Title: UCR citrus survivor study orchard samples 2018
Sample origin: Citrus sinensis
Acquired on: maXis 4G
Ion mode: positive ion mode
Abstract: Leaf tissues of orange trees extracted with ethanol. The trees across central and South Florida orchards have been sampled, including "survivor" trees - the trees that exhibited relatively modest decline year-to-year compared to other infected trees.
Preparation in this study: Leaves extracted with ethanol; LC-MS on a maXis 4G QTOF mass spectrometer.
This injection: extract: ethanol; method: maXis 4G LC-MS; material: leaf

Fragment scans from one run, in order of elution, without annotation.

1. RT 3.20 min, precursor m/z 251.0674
strong (>30%): 166.0511 167.0505 195.0664 207.0290 237.0739 251.0710
medium (5-30%): 83.0530 105.0679 109.1017 120.0390 122.0652 126.8843 127.0777 130.8531 131.0460 139.1103 147.0423 147.0816 148.0562 157.0994 160.1196 173.0104 176.0591 181.0794 189.1262 193.0448 203.0349 204.0404 205.0124 210.0656 211.1798 220.0742 222.0488 233.0317 235.1648 237.0071

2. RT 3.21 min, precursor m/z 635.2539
strong (>30%): 97.0278 127.0367 134.0570 143.0856 145.0487 161.0951 165.0895 166.0891 189.0900 207.0621 207.0937 225.1105 229.0854 369.1533 513.1916 632.2696
medium (5-30%): 85.0274 133.0624 167.0888 169.0664 175.0413 175.0721 177.0543 205.0486 242.1176 305.1483 323.1216 333.1282 341.1431 351.1441 385.1458 407.2218 477.1298 495.1869 531.2043 633.2734

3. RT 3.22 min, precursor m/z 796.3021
strong (>30%): 224.1072 242.1189
medium (5-30%): 105.0329 127.0382 145.0482 175.0370 177.0502 207.0628 225.1121 237.0721 243.1213 692.2562
weak (<5%): 121.0691 137.0606 149.0542 176.0435 176.0696 187.0547 192.0605 193.0521 201.0874 208.0631 209.0865 213.0945 223.1063 229.0854 233.1231 253.1877 259.1026 265.1059 316.1481 339.1250 656.2401 724.3500 793.3583 794.2602

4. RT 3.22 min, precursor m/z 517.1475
strong (>30%): 259.0570 281.0772 284.0875
medium (5-30%): 134.0585 161.0578 161.1311 165.0526 177.0531 181.0477 192.1375 206.1194 207.0612 218.1164 220.1301 229.0857 233.1543 237.0759 248.1332 259.0925 260.0623 260.0954 266.1388 267.1399 277.0677 282.0831 299.0876 305.0971 325.1045 515.1975
weak (<5%): 137.0567 145.1003 189.0536 193.1425 283.1461 285.0886 285.1081

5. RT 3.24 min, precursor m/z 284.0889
strong (>30%): 284.0875
medium (5-30%): 99.0813 181.0914 207.9993 210.0911 213.0562 213.0811 219.0618 228.0660 229.0686 236.0746 237.0707 238.0851 252.1010 254.0071 268.1321 274.0538
weak (<5%): 94.9815 109.1038 147.0428 173.0047 177.0584 183.1137 185.0898 212.1201 234.0192 237.0402 242.0275 243.0740 244.0750 245.9824 253.1133 256.0666 264.0793 266.0312 268.0473

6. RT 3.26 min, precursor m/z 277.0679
strong (>30%): 205.0481 233.0816 259.0966
medium (5-30%): 128.0596 145.0277 160.0510 173.0585 177.0552 189.0535 190.0278 190.0596 193.0559 201.0556 203.0935 206.0567 207.0629 212.0511 215.0719 216.0787 218.0553 219.0612 221.0433 227.0721 229.0475 230.0493 231.0951 234.0775 236.0649 237.0696 243.0624 244.0714 245.9902 260.1004 263.9940 274.0510 275.1004

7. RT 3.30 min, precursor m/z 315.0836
strong (>30%): 136.0381 189.0552 315.0868
medium (5-30%): 92.0500 95.0833 107.0473 110.0607 116.0414 116.0724 131.0528 137.0460 150.0559 161.1318 168.0598 172.0747 175.0368 185.0833 205.0426 214.1216 225.1286 226.0589 226.0857 227.0727 228.0998 229.0882 230.0798 234.1132 246.1104 254.1509 255.0992 259.1000 268.1350 270.1064 298.1436 300.1609 313.1409

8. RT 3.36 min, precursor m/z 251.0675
strong (>30%): 166.0499
medium (5-30%): 105.0319 121.0290 164.0347 167.0565 191.1069 195.0713 251.0696
weak (<5%): 105.0712 115.0831 120.0447 121.0524 122.0316 135.1154 138.0533 145.0496 147.0165 147.0670 147.1179 148.0396 157.1017 159.0657 159.0848 159.1259 166.0231 179.0645 180.0797 192.9268 194.0488 198.0592 198.0881 209.1539 212.1655 215.0992 232.0983 243.0892

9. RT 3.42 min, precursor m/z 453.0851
strong (>30%): 203.0698
medium (5-30%): 175.0385 187.0390 204.0742 229.0836 245.0808
weak (<5%): 242.1173 246.0821

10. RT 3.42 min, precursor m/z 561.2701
strong (>30%): 120.0819 134.0647 176.0711 243.0981 249.1223 267.1395 303.0709 318.0960 543.2638 561.2646
medium (5-30%): 81.0340 103.0390 127.0368 133.0594 160.0749 163.0608 167.0725 171.1170 181.0907 197.0943 203.1094 207.0626 210.0687 229.0788 231.1029 263.0904 264.1113 272.1375 274.1374 316.1095 367.1887 375.1956 395.2133 396.1772 439.2018 559.1581

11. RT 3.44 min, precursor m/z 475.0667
strong (>30%): 475.0666
medium (5-30%): 136.0408 175.0375 203.0717 220.0961 229.0849 231.1024 267.0639 285.0751 371.0586 472.1472 473.1454
weak (<5%): 145.0616 147.0441 185.0938 187.0733 189.0896 197.0942 202.0823 204.0717 212.0785 213.0518 217.1184 221.0970 233.1156 245.1229 251.0652 259.0987 268.0697 270.1512 313.1468 339.1379 340.1205 343.0725 367.1964 454.1596

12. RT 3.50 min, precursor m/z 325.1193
strong (>30%): 325.1237
medium (5-30%): 134.0588 183.0792 201.0561 211.0741 217.0464 222.0621 227.0700 233.0603 239.0701 241.0468 250.0616 253.0863 255.0633 259.0982 265.0832 266.0898 271.0976 272.1013 278.0599 285.1119 293.0788 297.1077 307.0963
weak (<5%): 115.0518 135.0651 137.0596 155.0834 165.0668 196.0871 199.0750 205.0676 213.0513 225.0888 282.0871 313.1057

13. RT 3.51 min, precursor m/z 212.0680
strong (>30%): 212.0676
weak (<5%): 83.0470 121.0635 123.0771 125.9892 129.0680 131.8921 142.0802 144.0544 149.1286 152.0597 153.0904 164.0319 167.0657 169.1230 171.0811 177.1271 179.0447 179.0841 180.0367 180.0789 182.0574 183.0627 185.0620 185.1004 186.0977 188.0477 188.0762 190.0324 194.0478 195.0864 195.1425 199.0529 210.2245

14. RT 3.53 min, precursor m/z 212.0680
strong (>30%): 212.0649
medium (5-30%): 77.0400 83.0825 93.0704 99.0425 105.0674 125.9847 128.0647 129.0706 131.0869 140.0432 141.0702 144.0535 147.1182 149.0026 151.1155 152.0655 155.1075 158.0678 166.0731 167.0655 176.0444 180.0421 183.0285 184.1126 185.0388 186.0511 188.0708 193.1563 195.0608 195.1313 197.0556 197.0823 198.0646 200.0396 201.0608

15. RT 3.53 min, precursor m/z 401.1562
strong (>30%): 105.0313 212.0659 217.0842 315.0815 383.1514
medium (5-30%): 107.0462 117.0680 121.0632 133.0993 147.0410 158.0770 163.0731 167.0732 179.0782 183.1206 202.0463 202.0749 207.0705 218.1003 219.0750 219.1008 221.0882 230.0770 247.1024 267.0626 319.0938 328.0843 331.1262 334.1250 338.1065 339.1140 352.1289 353.1321 369.1183 383.1085 399.2038

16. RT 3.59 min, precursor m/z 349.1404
strong (>30%): 349.1382
medium (5-30%): 99.0451 108.0929 133.0974 141.0678 143.0834 159.0461 168.0717 175.0338 176.1558 183.1087 184.0716 184.0924 189.0934 190.0535 193.0448 193.0846 195.0989 201.1098 211.1473 211.1747 212.1007 216.0412 219.1804 223.1059 245.0973 248.1088 251.1219 255.1134 260.9984 279.0720 285.1411 294.1129 321.0797 331.0682 347.2694

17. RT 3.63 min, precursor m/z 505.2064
strong (>30%): 131.0867 189.0540 251.0699 258.0761 259.0960 261.1146 281.0768 445.1844 505.2098
medium (5-30%): 109.0653 145.0475 155.0826 161.1301 171.1153 179.0886 194.1070 195.1112 199.1122 229.0508 229.0846 231.0518 241.0851 245.0771 257.0810 260.0966 265.0906 293.1140 293.1606 339.1198 345.2054 381.1705 391.1508 405.1730 413.1921 427.1817 502.1647

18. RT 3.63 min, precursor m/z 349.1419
strong (>30%): 163.0372 349.1421
medium (5-30%): 85.0661 99.0426 111.0788 132.0880 133.1045 135.0773 161.0560 169.1179 170.1298 189.1052 191.0328 247.7755 257.1744 258.1075 259.0944 306.0607 347.2182
weak (<5%): 108.8537 109.0598 109.0988 128.0576 169.0858 175.0392 205.1224 207.0385 210.0928 215.0756 227.0658 229.0795 252.1331 260.0561 289.1857 302.1402 303.0980

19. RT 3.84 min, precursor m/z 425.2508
strong (>30%): 425.2520
medium (5-30%): 185.1131 423.2349
weak (<5%): 93.0723 107.0858 109.0265 109.1162 118.0681 119.0839 121.0270 121.0636 125.0930 150.0936 157.0670 165.7968 171.0812 173.0954 189.1314 193.9515 205.0517 206.0890 213.1291 221.1035 228.0260 233.0965 237.0947 239.0897 245.0798 257.0682 293.1551 359.1528 387.9781 405.2141 407.1655 408.1594 415.1468

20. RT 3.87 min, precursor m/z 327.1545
strong (>30%): 327.1520
medium (5-30%): 223.0950 239.0699 241.0484 259.0978 271.0962 285.1136 297.1109
weak (<5%): 155.0852 164.0699 183.0795 187.0401 197.0607 201.0870 210.1053 211.0775 213.0525 213.0736 217.0511 225.0526 225.0907 228.0450 228.0828 229.0510 240.0739 242.0543 243.1023 253.0844 255.0652 256.0716 257.0816 272.0937 273.1068 286.1172 297.0760 298.1165

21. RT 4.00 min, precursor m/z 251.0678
strong (>30%): 251.0715
medium (5-30%): 105.0163 128.0512 134.0573 139.0372 149.0614 151.1155 155.0824 161.1292 166.0907 193.1716 195.0654 197.0525 207.0735 209.0087 217.1635 220.1087 232.0447 233.1542 238.1366 248.1270 249.1815
weak (<5%): 227.1306

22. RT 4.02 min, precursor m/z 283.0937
strong (>30%): 196.1114 283.0935
medium (5-30%): 168.0819 180.0804 181.0875 197.1150 210.1272 266.1538
weak (<5%): 75.0433 167.0730 169.0840 182.0923 183.1057 184.1093 194.0961 195.1023 198.1282 223.1317 224.1076 226.1208 236.1478 238.1564 248.1454

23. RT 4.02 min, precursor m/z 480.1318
strong (>30%): 272.1280
medium (5-30%): 172.0759 202.0856 239.0925 244.1317 249.0721 251.0671 273.1314 480.1306
weak (<5%): 144.0790 145.0606 176.0705 190.0866 197.0930 198.0972 212.1044 214.0822 224.0666 240.1030 252.0717 255.1178 269.0749 304.0990 461.2442

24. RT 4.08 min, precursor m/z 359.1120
strong (>30%): 298.0836 326.0771 359.1135
medium (5-30%): 180.0718 181.0874 201.1682 252.1375 258.1230 279.0809 299.0840 315.0830 327.0778 342.1906 344.0932 350.1509 351.1612 357.1235
weak (<5%): 82.9614 97.0096 134.0678 135.0432 147.0440 159.0771 171.0723 171.9343 175.0414 178.0593 182.0938 215.0517 229.0926 248.1084 269.0846 282.0778 283.0782 290.1799 350.6612

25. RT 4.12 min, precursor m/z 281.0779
strong (>30%): 281.0795
medium (5-30%): 105.0327 106.0360 115.0734 123.1157 131.0440 144.0836 158.0699 168.0825 182.0076 184.1108 192.1492 196.1108 196.1681 197.1007 201.0433 202.0986 203.0703 203.1716 204.1794 206.0942 208.1081 209.0761 209.1251 215.1022 221.0513 222.0929 224.0954 225.2136 226.1063 234.1239 235.0957 248.1049 249.1094 264.1351 279.1311

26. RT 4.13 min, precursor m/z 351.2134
strong (>30%): 351.2133
medium (5-30%): 349.1393 349.1942
weak (<5%): 86.9924 98.9762 99.0427 115.0543 126.9866 147.1155 161.0591 170.0994 173.0206 173.1334 175.1134 176.1582 192.1085 199.1470 207.1406 215.1302 221.1138 231.0460 248.1682 259.2058 267.1699 270.9629 271.2081 279.0705 292.2261 309.6776 312.1785 318.1264 320.1181 320.1746 329.1109 331.0537 334.6619

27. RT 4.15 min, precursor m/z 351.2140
strong (>30%): 351.2131
medium (5-30%): 310.0745 349.1418 349.2018
weak (<5%): 81.0716 119.0849 121.1034 132.0510 133.0621 145.0273 164.0757 167.0682 174.0554 177.0526 181.0593 185.0668 207.0685 227.1197 234.0731 234.1515 235.1458 244.1009 254.0868 258.0626 263.1983 268.1571 269.0535 285.0499 288.0798 290.0689 292.2288 294.2400 305.1326 321.1332 331.1946 334.2487

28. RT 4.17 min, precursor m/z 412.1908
strong (>30%): 134.0591 282.1267
medium (5-30%): 135.0623 261.1265 394.1832
weak (<5%): 116.0475 122.0641 123.0427 142.0837 146.0646 149.0755 177.0022 178.0892 185.0937 191.0727 194.0849 205.0562 239.0796 252.0795 283.1351 284.1289 287.0461 311.0164 329.0148 344.0431 360.1205 365.2287 392.1953 395.1880 396.1792 410.1756

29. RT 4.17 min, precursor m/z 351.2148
strong (>30%): 351.2145
medium (5-30%): 349.1393 349.1978
weak (<5%): 81.0309 105.8645 131.0529 134.0542 155.1035 166.0781 171.0374 172.1029 173.0154 173.1333 184.1099 191.1725 197.0801 227.0566 239.1267 244.0858 245.0454 247.0869 270.1476 271.0773 273.0794 274.2213 276.0873 285.0476 288.1042 290.8416 294.2451 295.1003 306.1205 312.2480 318.1047 324.0810 326.1241

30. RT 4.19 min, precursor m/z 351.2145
strong (>30%): 351.2152
medium (5-30%): 349.1407 349.2024
weak (<5%): 81.0347 84.9596 109.0635 121.0997 130.0313 132.0544 133.0638 147.1115 171.0772 180.0907 196.1104 199.0627 204.0777 228.0689 230.0832 231.0922 232.1051 247.0854 248.0936 248.2405 252.1109 256.0619 259.9664 275.0741 276.0979 277.1370 284.0977 292.2159 294.2434 306.1219 307.1361 336.2483 349.0969

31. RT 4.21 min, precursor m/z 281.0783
strong (>30%): 281.0811
medium (5-30%): 84.0829 99.1167 105.0305 108.0884 114.0520 115.0522 121.0952 127.1105 129.0727 144.0815 153.0671 154.0618 157.0660 160.1127 161.0577 163.1488 174.1034 184.0756 186.9937 203.1843 205.0860 207.0668 208.1097 208.1393 212.0642 216.0521 220.1259 221.0957 230.0354 239.1715 248.1275 261.0766 263.1956 265.1397 266.1149

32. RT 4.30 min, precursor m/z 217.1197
strong (>30%): 189.0553 217.1208
medium (5-30%): 124.0756 128.9838 131.0475 131.0796 132.0483 133.0244 133.0613 136.0124 147.0423 159.0695 160.0441 161.0348 163.1096 167.0824 173.0561 176.1053 181.0633 187.0642 193.0370 194.0586 199.1026 201.1658 204.2328
weak (<5%): 145.0652 150.0315 152.0253 177.1255 189.8421 202.0251

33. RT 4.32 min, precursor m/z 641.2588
strong (>30%): 95.0490 95.0872 147.0791 151.0769 159.1166 177.0547 185.1293 207.0630 221.0776 223.1082 225.1291 229.0844 230.0893 233.1118 239.1049 249.1217 265.0647 277.1308 280.1368 285.1089 302.1792 317.1381 349.1382 362.1232 372.1806 373.1798 383.1478 395.1967 396.2571 455.1903 465.3002 476.2402 483.3020 581.2541 582.2427 641.2538

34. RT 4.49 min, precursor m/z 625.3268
strong (>30%): 243.0987 324.1561 369.1328 622.0262
medium (5-30%): 115.0366 136.0781 145.0513 150.1077 161.1294 171.0774 181.0838 222.1394 227.0625 235.1059 244.1023 246.0947 259.0983 288.0907 293.1261 297.1506 307.0970 321.1252 324.1171 325.1628 347.1518 370.1365 372.1461 416.2179 444.0976 485.1543 504.2834 550.1600 622.2832 622.3350 623.0327 623.7448

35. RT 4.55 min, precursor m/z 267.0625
strong (>30%): 267.0645
medium (5-30%): 123.0793 136.0314 137.0169 139.1808 152.0730 154.1486 181.0956
weak (<5%): 83.0854 97.0609 97.0917 109.0989 111.0818 125.0843 137.0605 149.0928 163.0113 173.0189 175.0352 178.0725 186.1026 189.1283 198.0790 202.0594 203.1459 205.0075 209.0833 217.0445 232.1082 233.1107 236.1026 245.0269 247.0910 249.1346 252.1308 265.1060

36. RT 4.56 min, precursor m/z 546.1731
strong (>30%): 267.0632 302.1001
medium (5-30%): 285.0741 303.1018
weak (<5%): 245.0803 268.0649 301.1045 304.1070

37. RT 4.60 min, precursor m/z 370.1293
strong (>30%): 370.1300
medium (5-30%): 244.0576 272.0569 273.0595 284.0551 285.0611 287.0797 298.0692
weak (<5%): 135.1178 150.0540 239.1548 242.0426 242.0779 252.0629 256.1278 267.0793 274.0745 283.0484 288.0858 295.0831 296.0556 299.0755 300.0789 309.0662 312.0855 324.0864 326.0371 326.1007 336.0850 338.1084 339.1205 351.1847 354.0998 355.1006 360.1311 365.0641

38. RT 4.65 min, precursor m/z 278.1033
strong (>30%): 166.0498
medium (5-30%): 113.0595 121.0283 167.0527 278.1031
weak (<5%): 85.0649 133.0284 138.0542 148.0405

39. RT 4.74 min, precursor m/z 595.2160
strong (>30%): 365.1222 374.1255
medium (5-30%): 175.0387 196.1108 222.0429 231.0487 231.1021 240.0536 249.0596 250.0745 259.0797 266.1541 268.0857 277.0894 364.1101 366.1266 368.1371 373.1133 480.1651 480.6737 592.2998
weak (<5%): 134.0597 144.0324 162.0459 168.0756 177.0518 181.0880 197.1169 229.0803 258.0720 269.0883 285.1692 367.1272 375.1289 386.1331 593.2647

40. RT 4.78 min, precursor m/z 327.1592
strong (>30%): 327.1599
medium (5-30%): 203.0332 239.0716 241.0473 253.0844 271.0957 272.1022 285.1104 297.1147
weak (<5%): 105.0340 121.0633 128.0605 155.0870 183.0796 185.0572 187.1136 210.0649 211.0742 214.0590 217.0522 225.0913 227.0679 229.0498 231.0643 240.0731 241.0835 243.0581 254.0961 255.0646 256.0682 259.0995 270.0914 286.1119 287.1259 298.1133 308.1665
